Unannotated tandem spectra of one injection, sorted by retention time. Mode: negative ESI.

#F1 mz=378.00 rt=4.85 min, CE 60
[378.24, 244],[333.28, 62],[311.17, 500],[174.96, 999],[147.18, 56],[116.29, 54]
[112.99, 53],[106.35, 55],[104.95, 185],[78.96, 107]

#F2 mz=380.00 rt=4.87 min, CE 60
[380.26, 58],[378.24, 151],[312.17, 106],[311.17, 503],[244.96, 60],[174.96, 999]
[147.18, 53],[116.28, 48],[106.34, 58],[78.96, 80]

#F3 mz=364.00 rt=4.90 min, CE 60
[364.22, 73],[349.17, 629],[321.28, 30],[307.12, 999],[297.24, 60],[297.15, 20]
[158.98, 45],[116.29, 13],[106.35, 14],[78.96, 29]

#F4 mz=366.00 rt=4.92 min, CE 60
[366.24, 43],[364.22, 42],[350.17, 37],[349.17, 597],[321.28, 18],[308.13, 27]
[308.12, 45],[307.12, 999],[297.24, 36],[78.96, 31]

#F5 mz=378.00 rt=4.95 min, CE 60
[378.24, 221],[333.28, 147],[311.26, 75],[311.17, 387],[174.96, 999],[147.17, 88]
[116.29, 80],[112.99, 83],[106.34, 87],[104.95, 258]

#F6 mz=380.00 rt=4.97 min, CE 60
[378.24, 98],[312.17, 65],[311.17, 342],[244.96, 49],[174.96, 999],[147.17, 51]
[116.30, 39],[116.28, 49],[106.34, 46],[78.96, 52]

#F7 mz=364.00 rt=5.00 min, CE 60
[364.22, 136],[349.17, 641],[307.12, 999],[297.24, 61],[297.15, 30],[158.98, 153]
[147.19, 27],[116.29, 25],[106.35, 32],[78.96, 46]

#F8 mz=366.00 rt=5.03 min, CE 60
[366.24, 27],[364.22, 25],[363.21, 13],[350.17, 44],[349.17, 602],[308.12, 55]
[307.12, 999],[297.23, 14],[92.93, 17],[78.96, 19]

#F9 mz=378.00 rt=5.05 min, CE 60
[378.24, 313],[375.25, 476],[174.96, 749],[147.19, 209],[116.32, 170],[116.30, 188]
[112.99, 326],[106.35, 218],[104.95, 999],[94.20, 177]

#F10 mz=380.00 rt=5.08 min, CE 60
[378.24, 50],[333.23, 45],[312.17, 55],[311.17, 258],[242.94, 45],[174.96, 999]
[147.18, 43],[146.99, 39],[116.29, 41],[106.34, 44]

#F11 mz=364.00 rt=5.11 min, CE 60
[364.22, 186],[349.17, 633],[307.12, 999],[297.16, 85],[159.98, 75],[158.98, 572]
[147.18, 75],[116.29, 80],[106.34, 87],[78.96, 99]

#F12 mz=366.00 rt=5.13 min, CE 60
[366.24, 25],[364.22, 27],[350.17, 50],[349.17, 579],[308.13, 43],[308.12, 74]
[307.12, 999],[297.15, 27],[102.96, 25],[92.93, 28]

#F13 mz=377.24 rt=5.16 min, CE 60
[377.28, 81],[377.24, 999],[375.25, 297],[301.25, 105],[147.18, 96],[116.30, 95]
[112.99, 127],[106.35, 95],[104.95, 352],[94.20, 76]

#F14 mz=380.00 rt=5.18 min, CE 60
[378.25, 60],[377.24, 190],[312.17, 30],[311.17, 195],[242.94, 39],[174.96, 999]
[147.17, 32],[146.96, 29],[116.29, 28],[106.34, 29]

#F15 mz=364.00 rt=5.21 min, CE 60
[364.22, 284],[349.17, 198],[307.12, 305],[226.96, 151],[159.98, 141],[158.98, 999]
[147.20, 131],[106.35, 133],[92.93, 154],[78.96, 156]

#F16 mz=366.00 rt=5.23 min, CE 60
[366.24, 92],[364.22, 96],[349.17, 615],[308.12, 103],[307.12, 999],[299.26, 169]
[297.15, 101],[102.96, 109],[92.93, 119],[78.96, 75]

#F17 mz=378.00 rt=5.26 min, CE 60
[378.24, 423],[375.25, 999],[147.19, 358],[116.32, 298],[116.29, 364],[106.35, 476]
[104.95, 658],[94.19, 307],[77.86, 301],[77.85, 298]

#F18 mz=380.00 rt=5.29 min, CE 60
[378.24, 96],[377.24, 69],[311.17, 336],[174.96, 999],[147.17, 87],[116.31, 77]
[116.28, 92],[106.34, 99],[94.20, 65],[94.19, 69]

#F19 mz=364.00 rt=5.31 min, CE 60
[364.22, 250],[349.17, 512],[307.12, 925],[297.15, 207],[226.96, 155],[159.98, 162]
[158.98, 999],[102.96, 226],[92.93, 286],[78.96, 151]

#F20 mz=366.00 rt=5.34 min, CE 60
[366.24, 73],[364.23, 96],[349.17, 642],[308.12, 107],[307.12, 999],[297.15, 100]
[102.96, 127],[96.96, 64],[92.93, 157],[78.96, 82]

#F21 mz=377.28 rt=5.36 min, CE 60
[377.28, 999],[377.24, 544],[375.25, 900],[147.19, 357],[116.32, 277],[116.30, 321]
[106.35, 380],[104.95, 737],[94.20, 282],[77.86, 230]

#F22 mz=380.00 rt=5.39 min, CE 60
[378.24, 27],[377.28, 90],[377.25, 48],[311.17, 218],[242.94, 44],[174.96, 999]
[147.20, 33],[146.96, 27],[116.30, 34],[106.35, 40]

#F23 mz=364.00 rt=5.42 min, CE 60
[364.22, 131],[349.17, 596],[307.12, 999],[297.15, 109],[265.14, 89],[226.96, 93]
[159.98, 77],[158.98, 643],[102.96, 150],[92.93, 171]

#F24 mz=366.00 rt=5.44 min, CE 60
[350.17, 65],[349.17, 579],[308.13, 65],[308.12, 90],[307.12, 999],[297.15, 68]
[147.20, 45],[102.96, 97],[96.96, 69],[92.93, 112]

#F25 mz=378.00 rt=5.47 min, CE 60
[375.25, 77],[311.17, 96],[174.96, 999],[172.93, 99],[147.20, 81],[116.31, 74]
[112.99, 170],[106.36, 80],[104.95, 593],[102.96, 116]

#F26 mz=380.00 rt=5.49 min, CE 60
[312.17, 30],[311.17, 150],[244.96, 91],[242.94, 38],[175.96, 35],[174.96, 999]
[147.21, 24],[146.96, 29],[116.31, 24],[94.21, 24]

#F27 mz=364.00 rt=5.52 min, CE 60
[364.22, 70],[349.17, 625],[307.12, 999],[297.15, 90],[226.96, 63],[158.98, 367]
[147.21, 58],[116.32, 58],[102.96, 129],[92.93, 150]

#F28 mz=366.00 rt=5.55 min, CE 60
[364.23, 38],[350.17, 55],[349.17, 608],[308.13, 48],[308.12, 99],[307.12, 999]
[297.15, 58],[160.98, 39],[102.96, 98],[92.93, 104]

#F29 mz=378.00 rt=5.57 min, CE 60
[311.17, 194],[242.94, 47],[174.96, 999],[172.94, 57],[147.20, 55],[116.31, 48]
[112.99, 101],[106.36, 54],[104.95, 324],[102.96, 65]

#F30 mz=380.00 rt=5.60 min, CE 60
[312.17, 29],[311.17, 180],[244.96, 86],[242.94, 44],[175.96, 30],[174.96, 999]
[147.20, 36],[146.96, 30],[116.31, 37],[106.35, 41]

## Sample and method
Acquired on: Thermo Scientific LTQ Orbitrap XL
This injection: run type: pooled QC; method: S1P LC-MS/MS; material: Blood (serum)
Data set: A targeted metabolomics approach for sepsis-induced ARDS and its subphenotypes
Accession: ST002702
